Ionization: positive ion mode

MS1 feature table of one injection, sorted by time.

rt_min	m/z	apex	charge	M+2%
6.58	145.932	1.6e1	-	-
6.58	125.968	3.0e0	-	-
6.59	112.516	8.1e0	-	-
6.59	130.012	7.1e0	-	-
6.60	131.993	3.0e0	-	-
6.61	169.980	1.9e1	-	-
6.63	112.020	2.4e1	-	-
6.66	115.965	1.3e1	-	-
6.67	171.994	1.3e1	-	-
6.67	111.520	1.0e1	-	-
6.67	113.017	8.1e0	-	-
6.67	147.973	3.0e0	-	-
6.68	159.963	1.2e1	-	-
6.69	111.984	2.1e1	-	-
6.71	110.022	1.6e1	-	-
6.71	243.902	4.1e0	-	-
6.71	158.009	1.8e1	-	-
6.71	100.507	1.4e1	-	-
6.71	110.515	6.1e0	-	-
6.72	126.964	6.1e0	-	-
6.73	145.935	1.9e1	-	-
6.73	114.971	1.6e1	-	-
6.73	165.987	7.1e0	-	-
6.73	155.989	5.1e0	-	-
6.73	113.023	5.1e0	-	-
6.74	142.991	4.1e0	-	-
6.76	130.010	1.4e1	-	-
6.76	112.519	5.1e0	-	-
6.78	125.970	4.1e0	-	-
6.78	153.010	4.1e0	-	-
6.80	113.014	7.1e0	-	-
6.81	110.018	2.6e1	-	-
6.82	145.948	1.7e1	-	-
6.82	176.971	8.1e0	-	-
6.82	259.912	3.0e0	-	-
6.83	149.956	9.1e0	-	-
6.83	102.090	4.1e0	-	-
6.84	160.965	3.2e0	-	-
6.85	159.965	1.9e1	-	-
6.85	127.972	5.1e0	-	-
6.86	115.968	1.7e1	-	-
6.87	144.980	4.1e0	-	-
6.88	171.997	1.9e1	-	-
6.89	115.964	1.7e1	-	-
6.89	115.120	3.0e0	-	-
6.90	112.018	3.7e1	-	-
6.90	180.003	4.1e0	-	-
6.93	303.889	9.1e0	-	-
6.93	146.976	4.1e0	-	-
6.93	130.011	1.4e1	-	-
6.94	144.988	6.2e0	-	-
6.95	143.960	1.0e1	-	-
6.95	147.966	6.2e0	-	-
6.97	102.012	5.1e0	-	-
6.98	171.998	1.5e1	-	-
6.98	145.931	1.4e1	-	-
6.98	493.144	3.0e0	-	-
6.99	241.890	1.3e1	-	-
7.00	102.094	3.0e0	-	-
7.01	497.138	2.6e1	-	-
7.01	158.004	2.0e1	-	-
7.02	112.957	1.1e1	-	-
7.02	165.989	7.1e0	-	-
7.03	114.973	1.4e1	-	-
7.03	111.522	1.4e1	-	-
7.04	145.935	1.4e1	-	-
7.04	169.981	1.4e1	-	-
7.05	182.978	2.0e1	-	-
7.05	330.077	1.5e1	-	-
7.05	100.011	5.1e0	-	-
7.06	100.508	1.8e1	-	-
7.07	130.007	1.1e1	-	-
7.07	117.938	7.1e0	-	-
7.08	112.015	2.8e1	-	-
7.09	149.026	5.1e0	-	-
7.09	149.953	7.2e0	-	-
7.10	140.990	6.6e0	-	-
7.11	301.076	3.8e1	-	-
7.11	158.004	2.1e1	-	-
7.13	235.169	2.2e1	-	-
7.13	362.145	1.8e1	-	-
7.13	529.155	1.4e1	-	-
7.13	302.069	8.1e0	-	-
7.14	708.371	2.4e1	1	-
7.14	384.165	2.1e1	-	-
7.14	1094.487	1.6e1	-	-
7.14	488.344	8.1e0	-	-
7.15	159.121	3.9e1	-	-
7.15	177.133	3.5e1	-	-
7.15	150.140	1.1e1	-	-
7.15	382.164	2.4e1	-	-
7.15	169.985	1.7e1	-	-
7.16	112.513	5.0e0	-	-
7.18	387.150	1.8e1	-	-
7.19	171.997	2.4e1	-	-
7.20	294.215	4.1e1	-	-
7.20	117.962	9.1e0	-	-
7.20	266.062	3.7e1	-	-
7.20	107.077	3.0e0	-	-
7.22	661.286	1.4e1	-	-
